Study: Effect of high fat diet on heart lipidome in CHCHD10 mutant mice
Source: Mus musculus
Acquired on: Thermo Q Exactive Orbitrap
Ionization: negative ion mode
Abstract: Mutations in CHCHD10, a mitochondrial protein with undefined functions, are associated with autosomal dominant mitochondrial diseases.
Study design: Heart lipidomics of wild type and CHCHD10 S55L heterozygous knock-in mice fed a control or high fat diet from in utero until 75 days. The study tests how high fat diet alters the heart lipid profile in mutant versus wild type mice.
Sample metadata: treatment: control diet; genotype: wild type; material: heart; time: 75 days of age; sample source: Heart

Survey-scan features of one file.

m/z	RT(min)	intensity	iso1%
1368.119	20.46	1.4e5	91
774.582	20.46	1.3e5	48
1344.120	20.46	9.8e4	79
709.459	20.46	9.6e4	41
931.542	20.46	9.0e4	-
904.526	20.46	6.0e4	-
890.728	20.46	5.3e4	-
972.528	20.46	5.0e4	-
564.535	20.48	3.6e5	52
724.520	20.48	2.2e5	54
751.622	20.48	1.1e5	44
880.531	20.48	6.0e4	-
689.402	20.50	1.2e5	36
699.431	20.50	6.2e4	-
1166.991	20.50	5.4e4	-
725.380	20.50	4.4e4	-
820.586	20.52	4.3e5	48
736.567	20.52	7.3e4	-
876.715	20.52	6.2e4	70
379.156	20.52	5.1e4	-
1016.727	20.54	3.1e5	58
595.543	20.54	3.0e5	35
870.656	20.54	1.1e5	60
642.569	20.54	5.3e4	-
984.553	20.54	5.2e4	77
594.548	20.54	4.9e4	-
778.358	20.54	4.8e4	-
271.055	20.54	4.2e4	-
872.579	20.56	4.7e5	54
848.580	20.56	3.9e5	-
889.570	20.56	2.0e5	49
737.558	20.56	1.4e5	48
916.564	20.56	1.2e5	65
918.635	20.56	1.0e5	57
712.567	20.56	1.0e5	45
843.592	20.56	9.6e4	-
867.588	20.56	9.2e4	-
790.577	20.56	8.4e4	50
894.623	20.56	7.4e4	68
788.617	20.56	5.1e4	59
585.514	20.56	4.9e4	-
784.585	20.56	4.9e4	55
613.534	20.56	4.4e4	-
1033.716	20.56	4.3e4	-
679.564	20.58	1.5e5	48
940.566	20.58	1.3e5	49
762.604	20.58	1.0e5	46
732.556	20.58	7.0e4	72
957.558	20.58	6.4e4	-
758.571	20.60	4.1e5	46
590.551	20.60	1.8e5	42
662.574	20.60	1.7e5	47
675.536	20.60	1.3e5	45
659.552	20.60	8.2e4	-
826.561	20.60	5.5e4	59
652.548	20.60	5.4e4	-
642.543	20.60	4.4e4	-
1078.628	20.62	6.3e4	-
1007.699	20.62	6.0e4	-
814.544	20.62	5.5e4	-
945.617	20.62	5.5e4	-
735.475	20.62	4.3e4	-
990.711	20.64	4.4e5	55
928.627	20.64	4.0e5	51
877.629	20.64	2.8e5	50
1010.641	20.64	1.6e5	40
959.643	20.64	9.4e4	63
996.619	20.64	8.2e4	38
932.624	20.64	7.9e4	-
1055.624	20.64	6.0e4	-
886.655	20.66	5.9e5	-
993.651	20.66	5.0e5	63
796.548	20.66	3.2e5	53
936.670	20.66	2.7e5	59
658.546	20.66	2.1e5	-
1061.641	20.66	1.2e5	60
770.533	20.66	1.0e5	39
695.548	20.66	1.0e5	-
1009.626	20.66	9.4e4	-
845.650	20.66	9.1e4	-
235.926	20.66	7.5e4	-
1005.607	20.66	7.3e4	77
777.637	20.66	6.9e4	-
1044.609	20.66	6.8e4	-
1451.861	20.66	5.3e4	-
787.524	20.66	4.4e4	-
1371.136	20.66	4.4e4	-
970.597	20.66	4.1e4	-
942.652	20.68	5.9e5	46
1591.253	20.68	5.0e5	90
688.589	20.68	4.5e5	53
941.636	20.68	2.7e5	-
872.685	20.68	2.4e5	48
692.342	20.68	1.3e5	-
889.672	20.68	5.4e4	-
705.580	20.70	2.4e5	42
987.635	20.70	2.3e5	58
902.610	20.70	2.0e5	45
214.422	20.70	1.8e5	-
998.753	20.70	1.8e5	63
214.672	20.70	8.7e4	-
858.339	20.70	7.6e4	-
901.701	20.70	7.4e4	-
767.578	20.70	7.1e4	-
678.562	20.70	6.8e4	-
840.659	20.70	5.0e4	-
786.523	20.70	4.7e4	-
1541.238	20.72	2.5e5	95
909.644	20.72	2.0e5	-
851.614	20.72	1.8e5	56
971.652	20.72	8.3e4	73
870.623	20.74	5.2e5	55
910.655	20.74	2.6e5	-
1002.598	20.74	1.5e5	64
820.665	20.74	6.6e4	-
713.570	20.74	6.3e4	-
863.688	20.76	1.6e5	42
1515.223	20.76	1.3e5	107
640.534	20.76	8.8e4	27
632.939	20.76	6.3e4	-
846.666	20.78	2.3e5	-
1565.236	20.78	2.2e5	81
750.582	20.78	7.5e4	34
1111.847	20.78	5.0e4	-
308.998	20.78	4.3e4	-
814.642	20.80	2.1e5	66
1103.734	20.80	5.1e4	-
743.542	20.80	4.6e4	-
915.629	20.81	3.0e5	-
883.692	20.81	2.8e5	54
961.619	20.81	2.3e5	52
883.629	20.81	1.8e5	56
207.918	20.81	1.7e5	-
208.169	20.81	7.5e4	-
831.049	20.81	6.4e4	-
704.562	20.83	3.3e5	34
894.623	20.83	2.9e5	66
972.741	20.83	1.6e5	70
832.294	20.83	8.8e4	52
242.176	20.83	5.7e4	-
648.955	20.83	4.2e4	-
731.579	20.85	3.7e5	25
912.671	20.85	2.2e5	-
976.586	20.85	1.3e5	61
983.612	20.85	1.2e5	-
979.592	20.85	8.9e4	54
945.641	20.85	8.8e4	56
1029.605	20.85	7.0e4	62
1018.596	20.85	6.7e4	-
723.580	20.85	5.9e4	-
649.953	20.85	5.2e4	-
991.638	20.85	4.6e4	-
782.600	20.87	2.8e5	-
889.619	20.87	2.8e5	56
848.581	20.87	1.4e5	54
1568.256	20.87	1.0e5	54
808.614	20.87	8.8e4	-
958.611	20.87	4.8e4	67
651.951	20.87	4.7e4	-
870.668	20.89	5.4e5	58
816.593	20.89	1.1e5	-
906.610	20.89	9.7e4	54
847.609	20.89	6.3e4	-
938.654	20.89	5.2e4	-
481.333	20.89	4.2e4	-
887.658	20.91	3.0e5	56
822.567	20.91	2.2e5	52
984.626	20.91	2.2e5	58
1163.752	20.91	1.5e5	66
933.630	20.91	1.5e5	56
1035.624	20.91	1.4e5	56
1001.616	20.91	6.8e4	-
974.596	20.91	6.0e4	-
1000.606	20.91	5.3e4	-
612.558	20.93	2.9e5	48
629.548	20.93	2.3e5	37
839.557	20.93	1.1e5	-
792.593	20.93	1.0e5	55
957.605	20.93	8.1e4	-
1025.594	20.93	4.8e4	-
1009.625	20.93	4.6e4	-
1010.642	20.95	1.0e5	-
1052.614	20.95	8.4e4	43
1061.640	20.95	5.8e4	69
817.574	20.95	4.8e4	-
830.609	20.97	2.9e5	-
1211.750	20.97	1.2e5	73
1078.626	20.97	4.2e4	-
769.624	20.99	2.8e5	51
912.640	20.99	8.1e4	47
749.595	20.99	5.9e4	-
614.529	21.03	3.4e5	43
848.618	21.03	3.3e5	39
889.570	21.03	1.2e5	53
726.582	21.03	1.2e5	53
907.695	21.03	9.2e4	-
692.545	21.03	8.1e4	61
908.563	21.03	6.8e4	68
824.577	21.03	4.7e4	-
798.603	21.05	5.9e5	49
